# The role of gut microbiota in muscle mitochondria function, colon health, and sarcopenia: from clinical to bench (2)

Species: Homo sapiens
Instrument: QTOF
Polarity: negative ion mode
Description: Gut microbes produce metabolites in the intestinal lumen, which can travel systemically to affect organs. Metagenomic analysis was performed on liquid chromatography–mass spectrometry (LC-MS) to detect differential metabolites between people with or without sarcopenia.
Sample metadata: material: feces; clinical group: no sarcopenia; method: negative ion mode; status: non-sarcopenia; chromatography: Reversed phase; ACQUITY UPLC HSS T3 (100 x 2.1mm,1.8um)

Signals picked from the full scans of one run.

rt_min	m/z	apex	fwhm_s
7.29	469.226	3.7e2	9
7.29	311.222	8.6e2	4
7.29	216.168	7.3e2	25
7.29	203.832	3.6e2	11
7.30	211.947	1.1e3	12
7.30	119.947	5.3e2	19
7.30	101.002	3.8e2	4
7.31	535.271	1.1e3	6
7.31	297.167	3.1e2	7
7.32	199.902	5.2e2	11
7.32	145.865	5.0e2	101
7.33	224.826	3.5e2	9
7.34	316.134	3.8e2	9
7.34	279.767	3.1e2	4
7.34	182.930	3.1e2	10
7.34	220.872	2.9e2	3
7.35	247.892	3.2e2	6
7.36	313.238	9.6e2	3
7.38	399.219	3.4e2	3
7.39	493.313	4.2e2	24
7.39	284.931	2.5e2	6
7.39	315.253	1.0e3	4
7.40	116.972	2.8e2	5
7.41	465.319	8.5e2	4
7.41	101.002	3.7e2	4
7.41	447.311	3.5e2	4
7.42	270.974	3.7e2	11
7.43	243.195	4.1e2	2
7.44	191.858	2.9e2	9
7.44	138.019	2.7e2	4
7.44	473.287	7.2e2	4
7.44	511.325	5.9e2	27
7.44	554.345	3.9e2	2
7.45	476.262	8.7e2	3
7.45	449.243	6.9e2	4
7.45	511.233	3.6e2	2
7.45	539.238	3.5e2	2
7.46	487.271	4.7e2	2
7.46	768.861	3.4e2	9
7.48	513.287	2.8e2	5
7.49	315.126	2.8e2	3
7.49	556.218	3.6e2	5
7.49	770.862	2.9e2	5
7.50	395.188	6.0e2	5
7.50	199.902	3.7e2	3
7.52	313.238	5.9e2	3
7.52	199.133	3.3e2	6
7.53	499.916	3.4e2	15
7.54	539.243	4.0e2	2
7.54	552.125	1.1e3	3
7.54	554.123	1.1e3	3
7.54	476.261	1.0e3	3
7.54	473.286	8.6e2	4
7.54	573.194	3.9e2	2
7.55	449.242	7.5e2	3
7.55	516.148	3.6e2	2
7.56	487.271	3.5e2	3
7.57	488.236	1.1e3	3
7.57	513.286	3.8e2	4
7.58	499.329	3.9e2	3
7.59	194.955	4.8e2	2
7.59	529.866	3.7e2	12
7.59	191.858	3.6e2	7
7.59	193.816	3.4e2	2
7.60	195.139	7.3e2	3
7.60	270.974	4.0e2	6
7.60	768.860	2.8e2	7
7.61	511.272	4.1e2	5
7.61	634.888	3.2e2	24
7.63	448.231	3.7e2	3
7.63	493.313	3.0e2	4
7.64	493.293	4.4e2	92
7.64	176.837	4.2e2	17
7.64	526.187	3.1e2	3
7.64	97.932	2.9e2	4
7.64	509.219	9.2e2	4
7.64	227.201	7.8e2	3
7.64	449.226	7.3e2	4
7.64	243.790	5.8e2	45
7.64	553.206	5.2e2	3
7.64	413.162	3.6e2	2
7.64	529.189	2.8e2	3
7.65	485.256	1.1e3	5
7.65	550.110	9.7e2	4
7.65	571.177	8.9e2	5
7.65	489.193	6.4e2	2
7.65	178.834	5.2e2	14
7.65	550.230	3.8e2	3
7.65	277.770	3.6e2	6
7.65	554.104	3.3e2	3
7.66	241.793	8.9e2	41
7.66	495.330	5.5e2	14
7.66	132.900	4.6e2	19
7.66	547.257	3.9e2	4
7.66	137.892	3.9e2	3
7.67	552.107	9.0e2	4
7.67	117.020	5.2e2	264
7.67	573.177	3.6e2	3
7.67	141.868	3.0e2	4
7.68	572.181	3.7e2	5
7.68	222.830	3.4e2	9
7.68	497.292	2.7e2	3
7.69	556.218	4.9e2	5
7.69	279.767	3.5e2	7
7.70	193.815	3.1e2	4
7.71	169.159	6.6e2	45
7.71	537.335	3.7e2	8
7.71	770.862	3.1e2	9
7.72	201.025	7.3e2	8
7.72	189.861	3.9e2	6
7.73	451.170	4.6e2	2
7.73	500.912	2.8e2	5
7.74	376.233	1.0e3	3
7.74	349.214	9.6e2	3
7.74	171.103	3.9e2	15
7.74	499.329	8.5e2	3
7.74	194.956	2.8e2	2
7.76	293.175	3.9e2	3
7.76	194.927	3.5e2	6
7.76	160.935	3.2e2	5
7.78	509.255	3.6e2	4
7.78	201.834	2.3e2	3
7.79	472.232	1.1e3	3
7.79	483.240	6.7e2	4
7.79	494.361	6.5e2	3
7.79	447.274	4.6e2	3
7.79	119.947	3.3e2	15
7.79	137.892	3.0e2	4
7.79	493.357	1.1e3	3
7.79	548.094	8.6e2	3
7.79	469.256	8.3e2	4
7.79	447.310	7.4e2	6
7.79	445.212	6.2e2	3
7.79	551.190	3.8e2	2
7.79	535.214	3.4e2	2
7.80	550.091	6.7e2	3
7.80	241.217	5.4e2	5
7.80	569.163	4.9e2	3
7.80	193.815	3.0e2	3
7.81	523.237	3.8e2	4
7.81	483.287	3.5e2	2
7.83	284.931	3.5e2	6
7.83	218.876	8.4e2	66
7.83	173.013	3.2e2	14
7.84	351.211	5.3e2	3
7.86	634.888	3.6e2	10
7.86	193.816	2.8e2	4
7.87	281.248	4.8e2	95
7.88	452.264	6.5e2	4
7.88	497.293	5.0e2	13
7.88	451.215	3.1e2	7
7.88	198.907	4.4e2	17
7.88	768.862	3.5e2	15
7.89	417.264	3.7e2	2
7.89	770.862	3.1e2	14
7.90	500.913	3.0e2	5
7.90	201.904	2.9e2	7
7.90	191.858	2.8e2	6
7.91	172.142	3.0e2	7
7.92	211.947	1.1e3	10
7.92	315.252	5.4e2	3
7.92	504.331	4.7e2	2
7.92	270.974	4.1e2	29
7.92	222.829	4.1e2	3
7.92	201.834	2.5e2	4
7.93	427.177	4.6e2	4
7.93	189.860	3.1e2	4
7.93	255.195	2.9e2	2
7.93	524.311	2.9e2	4
7.94	450.261	8.6e2	3
7.94	170.887	7.9e2	98
7.94	230.184	6.3e2	21
7.95	515.303	4.9e2	7
7.95	277.769	3.6e2	24
7.96	101.002	3.7e2	18
7.96	499.916	3.6e2	30
7.98	311.222	5.2e2	20
7.98	387.253	3.2e2	4
7.98	247.892	4.0e2	24
7.99	496.219	5.8e2	6
7.99	536.228	4.5e2	5
7.99	558.209	3.2e2	2
8.00	520.264	5.6e2	5
8.04	117.020	3.5e2	15
8.04	255.197	3.3e2	5
8.06	198.907	5.3e2	8
8.06	284.931	3.8e2	5
8.06	634.888	3.1e2	18
8.08	210.950	1.1e3	7
8.09	141.017	1.1e3	36
8.09	102.924	3.5e2	9
8.10	538.326	4.1e2	14
8.11	955.968	5.0e2	411
8.12	499.308	8.5e2	9
8.12	244.199	4.0e2	16
8.12	191.857	2.6e2	4
8.13	160.935	3.5e2	13
8.13	183.175	5.2e2	43
8.13	178.834	3.4e2	12
8.14	315.253	1.0e3	6
